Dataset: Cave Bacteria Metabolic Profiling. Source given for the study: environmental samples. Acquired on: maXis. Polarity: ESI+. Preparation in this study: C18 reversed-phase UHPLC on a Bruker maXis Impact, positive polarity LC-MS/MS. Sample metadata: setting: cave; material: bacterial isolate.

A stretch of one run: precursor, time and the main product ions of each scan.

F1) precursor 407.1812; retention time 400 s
m/z (Th)	I(rel) (%)
407.1810	100
389.1685	7
369.1633	7
363.2787	7
360.3258	8
345.8531	8
340.1434	7
327.3507	9
327.1601	7
321.2262	8
317.2025	10
308.1590	7
307.1653	8
289.1006	7
263.1590	9
235.1687	9
228.0790	7
225.1316	7
212.2405	7
211.1588	9
211.0722	9
203.0382	7
191.1873	7
191.1323	7
184.0002	8
172.9467	8
157.0843	8
140.0691	7
136.0649	8
132.0809	9
128.9788	7
124.9940	8
120.0830	8
110.0672	7
98.9878	10
84.0791	9

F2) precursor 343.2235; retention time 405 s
m/z (Th)	I(rel) (%)
343.2248	100
341.2077	16
328.1603	9
327.1642	9
319.0544	9
285.1044	9
283.2631	10
276.1490	10
261.1442	10
258.2325	9
255.1286	11
235.1240	9
233.0578	13
223.0709	22
217.1333	9
205.0950	15
202.0762	12
200.0413	9
195.0799	15
189.9661	10
179.0837	9
178.0793	10
177.0657	16
171.1190	11
171.0774	10
167.0853	12
132.0991	9
120.9712	12
119.0809	10
115.0550	11
112.0809	15
110.0698	11
107.0852	10
106.0654	13
105.0311	11
95.0177	11

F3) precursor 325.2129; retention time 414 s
m/z (Th)	I(rel) (%)
325.2114	100
310.3156	9
297.1797	11
287.0662	10
280.1970	9
277.1707	10
275.1327	11
273.0597	9
266.0755	10
239.0631	10
232.0829	11
227.0265	12
226.0870	10
211.1444	9
201.0857	9
191.1515	9
189.9908	10
187.1466	9
186.2232	11
185.0722	10
181.0649	9
178.0763	17
174.1381	11
163.1102	15
159.1128	12
149.1307	11
149.0458	10
148.1125	10
144.0195	9
141.0012	9
134.0160	9
130.0488	9
117.0722	10
107.0835	10
95.0836	9
91.0492	9

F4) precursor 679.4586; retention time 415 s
m/z (Th)	I(rel) (%)
679.4575	100
661.2109	1
635.4137	2
589.2418	1
536.4812	1
438.2202	1
414.1472	1
412.6882	1
379.3146	1
377.0842	2
374.1025	1
367.1317	2
365.1301	4
353.2185	1
343.2223	2
326.2170	2
323.1028	2
307.6845	1
299.2118	2
299.0674	1
285.1699	1
274.1411	2
255.1117	1
244.1283	2
212.1139	1
210.9105	2
177.1147	1
174.0437	1
173.0199	2
151.0472	1
142.9361	1
135.0951	2
116.0700	2
99.1144	2
90.0656	2
89.0647	1

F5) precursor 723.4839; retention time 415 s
m/z (Th)	I(rel) (%)
723.4841	100
685.0827	14
661.2570	8
615.3251	9
589.0874	10
567.5442	8
560.2186	10
507.7560	8
483.1971	11
455.2292	8
455.1604	40
427.1271	9
415.2725	10
411.1068	9
387.0421	9
383.3188	11
366.1636	11
360.0579	9
346.6852	9
344.0293	8
343.2140	10
340.7998	9
313.1865	9
287.2076	8
282.1335	10
259.0797	8
247.0613	9
243.2363	8
233.0954	8
230.1218	8
177.1095	8
171.1138	8
155.0827	19
144.0672	9
103.1222	11
103.0714	8

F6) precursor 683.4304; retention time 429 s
m/z (Th)	I(rel) (%)
683.4311	100
681.9055	6
577.0592	5
571.2628	5
538.1583	7
535.1698	7
500.7348	5
482.2406	6
452.1227	5
405.1663	7
387.2493	5
377.2308	6
352.2814	6
350.1878	6
347.2628	5
346.2324	6
333.1990	6
269.0374	5
248.0464	5
233.1136	6
233.0802	5
230.1124	7
229.1278	6
226.9516	6
215.1316	5
205.0825	5
189.1178	6
186.0893	6
164.0075	6
147.0807	9
144.0767	5
137.0986	5
134.0758	5
134.0482	7
133.0853	5
133.0627	11

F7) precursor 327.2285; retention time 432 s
m/z (Th)	I(rel) (%)
327.2272	100
325.2135	18
325.1499	8
303.2968	6
295.7151	9
284.3013	6
266.0335	6
261.2182	6
251.2374	7
249.1999	8
241.1947	7
227.1763	6
226.1379	6
213.1479	9
207.1189	6
202.0763	8
197.1282	6
197.0250	6
195.1323	9
185.0722	6
183.1438	6
174.1303	7
173.1245	7
169.1331	8
168.0105	6
162.1065	7
160.9822	7
151.1084	6
136.0232	7
124.0846	7
121.1112	6
111.9905	7
97.1003	7
95.0847	10
88.0715	10
82.9457	7

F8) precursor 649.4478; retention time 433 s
m/z (Th)	I(rel) (%)
649.4464	100
622.0352	6
596.9049	5
534.3148	5
510.3836	6
509.3884	7
462.2424	6
457.1495	5
438.3161	6
431.2494	5
373.2007	6
371.2168	6
369.2427	6
349.2229	6
349.1847	5
339.2825	5
325.2206	7
323.2520	5
301.1369	6
244.1315	9
235.1241	9
233.1896	5
233.1137	5
229.1640	5
212.1042	5
182.0801	6
175.1022	5
174.0595	5
171.1001	7
148.1130	5
147.1182	6
140.9045	5
132.1015	5
108.0419	5
107.0894	7
81.0718	8

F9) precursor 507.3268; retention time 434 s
m/z (Th)	I(rel) (%)
507.3271	100
435.9637	3
407.1226	2
335.1764	3
327.9984	3
319.1064	2
306.0828	3
287.1471	3
284.1672	3
281.1467	3
280.9429	2
230.1065	2
224.1034	3
220.1372	3
211.1488	2
200.0981	4
199.9851	2
199.1147	2
193.9318	2
191.0336	2
186.0822	2
181.9487	2
174.0385	3
172.1503	2
171.0762	2
159.0085	2
155.0652	2
155.0117	2
150.1033	2
147.1084	3
142.0616	5
128.0594	3
125.0541	2
113.0617	3
112.0915	3
111.0815	3

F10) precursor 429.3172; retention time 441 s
m/z (Th)	I(rel) (%)
429.3204	100
427.2928	8
387.1321	8
371.2115	9
355.1977	13
345.2360	10
325.3291	10
324.3212	22
321.2084	13
307.2036	8
301.1370	8
295.1479	8
290.1087	9
262.1861	8
261.1314	8
255.9188	8
253.2009	11
251.1428	10
243.1341	8
197.0696	9
196.1136	8
187.1113	9
175.1100	9
171.1113	8
171.0125	8
147.0698	8
146.0711	10
140.0680	9
133.0692	7
132.1037	9
129.0962	9
124.1244	11
123.0394	7
106.0286	8
95.0855	12
84.0919	10

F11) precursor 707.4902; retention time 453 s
m/z (Th)	I(rel) (%)
707.4899	100
688.0417	2
628.0917	3
622.0294	3
565.5387	2
564.5052	3
563.4937	4
467.1703	2
461.2004	2
425.2891	3
407.2913	3
401.1967	3
383.2195	2
369.0910	2
341.2039	2
327.1568	3
313.0742	3
293.1512	2
292.2423	2
277.0849	2
267.2021	3
230.1141	2
200.1736	2
174.1251	3
173.0985	3
169.0841	3
167.0818	3
165.0965	3
161.1009	2
157.0795	3
143.1217	3
141.1028	2
136.1067	2
134.0921	3
133.0835	5
124.0824	2

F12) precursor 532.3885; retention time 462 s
m/z (Th)	I(rel) (%)
532.3834	100
520.2435	8
499.3349	9
487.0105	10
473.1048	10
419.0239	9
385.0738	11
363.0287	9
325.2129	14
325.1392	10
324.8021	10
321.2388	12
319.2628	8
306.1976	8
298.3735	10
295.7424	9
284.1371	9
283.2130	8
274.9411	9
246.0938	10
244.1674	8
241.9609	9
241.0404	9
231.0818	11
229.1526	28
219.1032	9
215.0617	8
207.1087	9
184.1647	8
183.1331	8
147.0674	9
143.0312	10
132.9940	9
120.0831	11
110.0949	9
101.1072	9

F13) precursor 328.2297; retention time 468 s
m/z (Th)	I(rel) (%)
328.2314	100
326.3698	31
326.2168	95
310.1828	25
310.1302	23
308.1556	20
306.1282	28
285.2214	21
284.1271	22
283.1951	25
282.2839	23
268.2362	24
261.1926	36
253.0618	24
247.8369	22
244.1234	23
240.2634	29
230.1521	22
228.1001	25
227.2543	35
196.1137	33
194.1312	27
186.2179	23
185.0966	23
181.0597	21
175.0733	30
155.0853	27
153.0203	22
147.1181	46
136.1229	21
123.0527	26
121.0850	25
119.0854	23
113.0617	33
107.0812	23
81.0694	28

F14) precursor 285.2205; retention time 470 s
m/z (Th)	I(rel) (%)
285.2205	100
283.1995	7
243.2166	7
243.1713	10
217.1581	8
215.1434	14
201.1273	20
199.1509	9
189.1268	6
187.1086	8
186.1136	7
185.1339	8
173.1330	7
173.0940	15
169.0976	8
161.0946	18
159.0841	7
158.0800	12
157.0997	10
155.0870	8
147.0746	11
145.1017	9
145.0663	11
144.0896	10
136.1461	7
135.1158	9
133.1049	11
128.0617	6
120.0820	6
119.0841	10
109.1023	6
97.1023	6
95.0848	7
91.0587	9
85.0993	8
81.0711	8

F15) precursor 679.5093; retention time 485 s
m/z (Th)	I(rel) (%)
677.4775	2
519.2566	2
473.1481	1
353.2635	4
353.2109	1
353.1736	1
352.2535	19
351.2497	100
350.2695	1
349.2695	5
306.2455	2
305.2439	11

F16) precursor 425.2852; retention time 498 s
m/z (Th)	I(rel) (%)
425.2875	100
418.1985	4
389.3491	4
335.2016	5
299.1823	5
290.1224	6
244.1209	4
237.1126	4
234.1164	5
218.0131	5
202.0708	4
195.0324	4
190.0677	5
189.1343	5
185.1615	6
185.1021	4
179.1790	5
176.9774	5
171.0100	4
167.9951	5
167.0149	5
166.0710	4
153.0031	4
151.1182	5
150.0279	6
140.0328	5
137.1103	5
133.0651	6
129.0985	5
129.0647	5
123.0814	5
121.1003	4
114.0891	7
110.0741	5
108.0626	4
87.1005	7

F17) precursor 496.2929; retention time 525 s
m/z (Th)	I(rel) (%)
496.2934	100
494.5639	8
494.5266	7
494.3277	6
493.4265	6
490.2130	7
476.8340	8
463.8542	10
455.2638	7
446.3336	9
364.1995	6
358.1929	7
351.1851	7
335.1682	6
327.2317	7
304.9602	7
283.2093	6
283.1692	7
281.8428	8
271.1508	7
270.9188	7
267.1593	8
252.0853	8
248.9612	6
212.1013	8
211.1419	22
199.1116	8
197.1310	7
195.1098	6
193.0634	7
187.0785	7
175.1124	6
162.8968	6
159.1161	6
158.0573	7
123.0878	7

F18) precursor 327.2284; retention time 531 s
m/z (Th)	I(rel) (%)
327.2292	100
325.2146	13
325.1747	8
312.1776	6
310.3120	6
287.2075	8
284.8244	6
279.1696	7
270.2940	6
265.2605	12
262.8977	7
256.2558	6
253.1012	6
215.0531	6
211.1516	6
211.0923	7
209.0985	6
204.1243	5
189.1450	6
185.1586	6
179.1920	6
169.1071	8
161.0502	6
159.1161	6
157.1016	6
153.1259	6
151.1449	7
144.0886	7
143.0822	6
135.1135	6
125.0940	6
124.1000	6
121.1016	8
117.0958	8
103.0733	7
91.0510	6

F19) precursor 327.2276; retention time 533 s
m/z (Th)	I(rel) (%)
327.2282	100
325.2167	16
306.8691	6
286.2214	8
285.2848	11
284.2871	8
282.2803	6
256.2749	7
228.1509	9
219.8835	6
219.1737	6
213.1682	7
212.1333	8
211.0836	7
199.9681	7
197.1365	8
193.8791	7
193.0690	6
191.1762	6
186.2204	8
182.1095	7
177.1253	8
153.1259	7
149.1331	7
149.0457	8
139.1028	8
138.0965	7
137.1322	8
136.1251	9
123.1160	15
111.1171	8
109.0628	7
103.0754	9
98.9830	10
95.0913	9
94.0764	9

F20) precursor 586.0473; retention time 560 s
m/z (Th)	I(rel) (%)
586.0450	55
559.0165	15
558.0153	100
503.0315	8
495.9904	9
475.9910	18
455.9848	11
395.9651	8
393.9641	13
391.9723	10
334.8113	8
286.9275	9
278.1704	8
274.9606	12
274.9232	9
268.1638	8
263.9812	9
251.9272	9
223.1076	8
206.9765	9
182.9685	9
175.1096	8
170.0957	8
166.0013	11
155.0758	9
152.0330	8
145.1281	10
144.0692	8
136.1168	9
127.1139	10
123.0391	8
123.0171	8
110.1009	8
109.1082	11
100.0867	9
84.0753	10

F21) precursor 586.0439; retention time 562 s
m/z (Th)	I(rel) (%)
586.0415	37
559.0254	13
558.1444	10
558.0148	100
495.9849	12
494.0043	9
475.9920	28
455.9747	14
415.1095	10
414.0047	9
395.9848	9
376.2886	9
349.9597	11
342.2427	11
339.2816	9
318.1299	9
316.9327	13
311.2084	12
309.9438	10
309.1465	11
302.1789	9
296.0836	10
289.1743	9
288.9951	9
285.9451	9
279.1459	9
255.2254	11
234.1066	11
226.1433	9
185.9489	10
171.9491	11
169.0810	10
151.0175	13
146.0827	11
136.0761	10
124.0922	16

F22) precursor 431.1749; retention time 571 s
m/z (Th)	I(rel) (%)
431.1772	100
429.3177	8
425.2347	5
417.1588	9
416.1516	10
415.1462	7
405.6632	5
387.2409	4
373.1375	4
360.0837	5
331.1734	5
325.2496	5
311.2963	5
301.1502	4
298.1910	6
293.2040	5
279.2092	4
267.1461	4
267.1025	10
266.1724	4
242.1181	6
241.1785	5
233.1254	4
221.1850	5
217.1535	5
214.9797	5
211.1382	5
195.1319	4
195.0042	5
188.0693	5
180.9844	7
160.1155	4
137.1310	4
120.0807	5
96.1057	5
80.9053	5

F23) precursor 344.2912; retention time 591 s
m/z (Th)	I(rel) (%)
344.2925	100
342.3717	7
342.2908	7
329.3384	7
326.2004	8
324.6656	7
302.1791	7
301.2380	8
287.2358	7
286.2278	7
285.2216	10
269.1936	7
265.0062	7
256.8414	7
247.2015	8
245.1930	7
236.1031	9
229.1947	8
225.2088	10
213.1608	8
197.0972	7
191.1776	8
179.1413	7
171.1214	8
171.0850	7
167.1353	8
161.1361	7
147.1105	9
145.0995	8
135.1177	8
119.0830	7
111.1170	9
111.0499	8
109.1000	7
107.0481	6
97.1041	7

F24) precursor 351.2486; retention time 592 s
m/z (Th)	I(rel) (%)
349.2433	38
313.2108	38
311.1983	51
306.0998	36
305.1893	35
287.2323	40
284.2926	100
283.9658	34
277.1373	35
269.1839	38
256.0716	38
247.2110	35
233.0679	45
230.1457	43
218.1536	35
217.1565	33
200.9727	35
189.1231	47
181.1637	43
181.1155	33
181.0727	33
179.1157	33
163.1404	31
159.1186	35
158.1472	38
155.0875	47
153.1258	35
145.1019	44
144.1362	34
141.0978	44
135.1144	32
135.0441	38
121.1066	45
120.0807	33
115.0954	44
107.0836	56

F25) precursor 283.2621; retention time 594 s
m/z (Th)	I(rel) (%)
281.1905	47
266.2049	49
241.1974	43
239.1807	40
239.0997	37
233.9001	37
227.1382	40
223.2088	40
203.1522	42
201.1300	66
201.0870	39
200.1283	43
197.1295	53
196.0800	40
193.0910	39
179.7911	39
177.1254	40
175.1492	37
173.1347	37
173.0942	45
171.1243	62
169.1000	100
168.0939	38
168.0257	40
167.0901	43
159.1170	65
151.0813	42
149.1306	75
146.0973	48
145.1045	47
135.1203	61
134.0987	69
120.0807	39
119.0873	43
116.1063	63
101.0991	37

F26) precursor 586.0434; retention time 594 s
m/z (Th)	I(rel) (%)
586.0482	41
559.0105	11
558.0132	100
479.2982	7
475.9974	37
455.9828	19
430.0113	7
417.0076	8
394.9544	7
393.9713	10
392.9770	8
370.9638	9
317.3260	8
308.1586	10
307.9702	8
301.1849	11
301.1391	11
287.9456	7
287.2343	8
281.1524	7
270.0293	7
245.9444	9
226.9783	7
213.2405	11
206.9882	8
192.0676	10
185.1261	9
180.1458	8
169.0709	8
166.0860	7
161.1358	11
154.0891	8
146.9876	9
144.0646	8
136.1157	11
125.9892	8

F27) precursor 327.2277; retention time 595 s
m/z (Th)	I(rel) (%)
327.2267	100
325.2098	17
325.1744	6
312.1141	7
284.2931	6
277.0148	10
265.2425	8
257.1313	8
256.2590	15
251.0984	8
249.1650	8
244.1141	6
237.1121	7
226.9962	9
215.1342	8
213.8591	7
209.1185	6
186.2259	7
184.0790	8
175.0414	7
173.1321	6
171.1162	7
167.1045	9
159.0784	6
149.1257	6
149.0529	8
144.1338	7
143.0860	8
130.1211	10
124.1220	7
124.0866	7
111.1170	8
109.0980	9
102.0888	7
98.9817	13
95.0893	9

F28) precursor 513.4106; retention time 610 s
m/z (Th)	I(rel) (%)
513.4099	100
507.9125	4
470.3331	9
469.3232	10
466.1949	5
443.1480	4
442.6794	4
421.1992	4
409.8018	4
385.0497	4
382.0914	5
365.2360	4
329.1728	4
328.2214	5
326.8221	5
315.2370	4
310.9145	4
305.7836	4
302.1517	4
299.1532	4
286.8135	5
283.2797	5
266.0462	4
256.2657	7
249.0805	4
235.0784	5
234.1161	4
229.1608	4
217.1742	4
192.1751	4
176.9666	4
175.1467	4
171.1476	5
151.1449	5
137.1381	7
132.1014	5

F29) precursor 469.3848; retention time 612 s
m/z (Th)	I(rel) (%)
469.3845	100
467.5435	4
467.3886	5
428.2038	3
425.3212	4
410.3531	5
408.1656	4
329.1751	4
301.1367	4
293.1805	4
288.1717	4
281.1559	4
264.0850	4
263.1974	4
234.0066	4
233.1286	4
232.0040	5
223.1554	4
223.0990	5
211.1384	4
208.1682	4
205.1251	4
200.1030	4
189.0165	4
187.0486	4
184.8936	5
181.8413	4
177.0644	5
170.9993	4
168.0876	4
165.1575	5
163.0745	4
127.9806	4
123.9428	4
122.1260	5
108.0851	4

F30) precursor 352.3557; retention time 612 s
m/z (Th)	I(rel) (%)
352.3554	100
350.2732	7
314.8347	7
310.2138	9
305.2381	7
301.2091	7
294.2842	7
293.1533	8
285.2926	9
284.2928	9
278.0614	7
275.1918	8
267.2048	7
247.2017	7
240.2107	12
235.1147	7
217.2005	7
214.1529	7
202.0337	7
197.1447	7
196.0578	7
177.1252	7
170.1496	16
169.0683	8
163.1481	9
161.1334	7
159.1186	8
135.1181	7
129.0983	9
121.0979	9
120.0568	7
107.0872	12
107.0728	8
102.0889	9
88.0751	7
86.0988	11

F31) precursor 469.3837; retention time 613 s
m/z (Th)	I(rel) (%)
469.3838	100
467.3307	6
466.6546	5
449.0634	5
439.1942	5
423.4295	5
417.0403	5
399.1324	5
378.2003	5
340.3191	5
335.2375	5
333.9686	6
310.0494	6
307.2417	5
305.1444	5
301.0540	5
286.2213	5
271.1673	5
269.9837	5
253.0837	7
242.1215	6
239.0814	5
221.0847	6
219.0589	6
215.1082	5
209.1330	7
209.0238	4
193.1629	5
191.1762	5
189.0138	15
174.0829	4
173.1348	5
164.1042	8
155.0851	6
119.0852	6
114.0890	5

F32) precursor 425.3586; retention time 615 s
m/z (Th)	I(rel) (%)
425.3571	100
423.3521	7
423.2030	9
422.3227	10
396.3417	7
386.3032	9
381.4390	8
378.0071	8
368.9263	7
359.3189	9
325.2178	7
309.0981	7
265.0971	7
258.2356	8
240.1799	9
231.1692	10
208.1683	7
199.0052	10
173.0093	7
170.0988	8
169.0322	7
167.0661	7
165.1754	8
157.0568	7
155.0703	8
153.0693	7
139.0582	7
138.9621	9
122.0997	8
118.9378	10
113.0722	10
111.0396	7
109.1064	11
107.0832	9
97.0807	8
60.9859	7

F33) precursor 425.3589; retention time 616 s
m/z (Th)	I(rel) (%)
425.3591	100
423.3009	9
409.3955	11
377.2693	5
366.2509	9
361.2695	7
354.1828	7
291.1725	5
287.1233	6
275.1325	6
227.0563	6
223.1288	5
218.1596	7
213.0665	5
209.1343	5
208.2084	6
205.1166	5
202.0281	6
199.0220	5
194.0230	6
190.1716	7
189.0166	10
185.0072	6
183.1732	6
181.0996	5
174.9810	5
167.1355	5
163.1151	7
144.1673	6
140.1150	7
127.0768	8
124.0867	6
123.1165	6
116.0699	7
109.1043	5
93.0727	8

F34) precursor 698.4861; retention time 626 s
m/z (Th)	I(rel) (%)
698.4822	100
657.4580	7
575.4849	7
553.2820	8
523.2537	8
485.3319	7
415.2767	7
413.0235	8
379.1444	7
373.2297	7
372.2442	7
371.2415	7
371.2132	8
366.1523	10
354.9654	7
352.2745	7
327.2213	12
325.1795	9
314.9585	8
312.1919	8
311.0094	8
293.2046	7
284.8174	7
283.7150	10
273.1186	7
272.8986	7
245.1561	8
195.0406	7
185.1290	10
173.1519	17
149.1283	8
120.0961	8
119.0810	8
115.1105	10
83.0869	10
64.9236	9

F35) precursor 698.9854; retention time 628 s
m/z (Th)	I(rel) (%)
698.9874	100
682.8994	7
675.3004	6
660.4818	6
651.2714	6
632.3976	7
543.4466	6
501.3267	7
473.1333	6
429.2737	9
387.2825	9
387.2603	6
373.2805	7
371.1711	7
366.1330	7
359.2135	7
357.2459	7
356.2248	6
325.2115	6
322.2408	6
321.2337	8
311.2885	8
275.1591	7
259.2013	7
237.0206	7
207.1372	7
190.9078	8
185.1560	8
185.1282	7
176.0635	6
168.0620	6
165.1295	7
164.0228	9
147.1324	7
119.0853	7
115.1127	7

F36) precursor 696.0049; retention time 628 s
m/z (Th)	I(rel) (%)
688.1663	40
643.9599	46
551.4964	49
521.2640	45
493.1577	40
449.1223	43
447.2921	37
441.9482	39
427.3162	37
427.1535	37
421.1790	39
419.1703	37
415.1065	39
405.2877	38
396.4012	43
360.2201	41
355.2800	41
349.2289	43
326.1578	66
311.2162	41
252.2655	44
246.1062	39
238.9986	38
214.1502	73
192.8979	39
185.1344	38
181.9567	43
173.1506	100
149.1356	41
137.1335	43
120.0874	37
119.0897	50
117.0905	44
116.1236	51
115.1095	61
89.0611	60

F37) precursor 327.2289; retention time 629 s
m/z (Th)	I(rel) (%)
327.2277	100
325.2120	12
325.1391	5
284.2918	9
267.2674	5
263.8947	6
258.1847	7
256.2644	9
239.1123	6
235.1698	5
234.9077	6
233.8937	8
233.8639	6
230.8915	5
229.1579	5
226.1259	6
220.8790	6
217.8751	5
216.8874	5
215.8873	7
213.1302	5
195.1096	5
192.8732	9
186.2233	5
178.8517	5
163.1483	7
157.9875	5
149.1289	6
125.0452	6
116.9734	9
115.9630	5
102.1303	5
98.9854	6
93.0694	6
88.0771	9
56.9596	6

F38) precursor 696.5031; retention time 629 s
m/z (Th)	I(rel) (%)
693.4535	49
692.5220	35
619.4383	34
599.5058	40
586.4371	40
561.4238	39
552.5053	100
525.6071	34
525.3383	41
430.2836	35
387.2678	34
386.1901	43
375.1144	34
372.2392	34
370.3558	42
365.1109	41
361.1348	40
349.2438	36
329.2235	50
325.1893	40
321.2473	68
313.1901	43
311.2190	90
310.7182	41
291.2406	41
274.0721	38
261.8997	42
251.1461	41
241.1514	38
236.1401	34
230.1852	38
217.1920	40
214.1590	45
179.0884	48
173.1532	38
115.1117	69

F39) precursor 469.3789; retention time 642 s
m/z (Th)	I(rel) (%)
469.3832	100
467.5325	7
466.5297	6
437.1516	4
415.1714	4
381.0822	4
380.1360	4
367.1534	4
341.0422	4
338.2398	4
337.1805	4
334.2268	5
327.2303	4
322.3102	4
301.1405	4
300.1201	4
299.1674	4
287.1748	14
266.1307	4
265.0650	4
260.1880	4
259.2014	4
259.0574	4
257.0904	7
251.0673	4
225.0452	4
203.0204	5
189.1206	4
185.0148	4
182.9448	4
175.0075	4
140.9847	4
140.0681	4
137.1312	4
135.1136	4
95.0836	4

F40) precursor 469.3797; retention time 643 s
m/z (Th)	I(rel) (%)
469.3841	100
467.3970	4
421.7832	4
407.1453	4
394.1962	5
381.2686	4
341.1855	4
311.1497	4
295.1172	4
289.0230	4
288.2362	4
288.1737	4
287.2415	5
287.1760	10
267.1175	5
254.1920	6
241.0867	5
237.1095	5
233.1229	4
227.0625	5
215.1055	4
209.1476	4
203.1884	4
200.9984	4
195.1740	4
194.9630	4
189.0021	5
187.0951	5
186.9918	4
186.0172	6
180.9928	4
176.0214	4
174.9891	4
121.9856	4
104.9719	4
89.0630	6
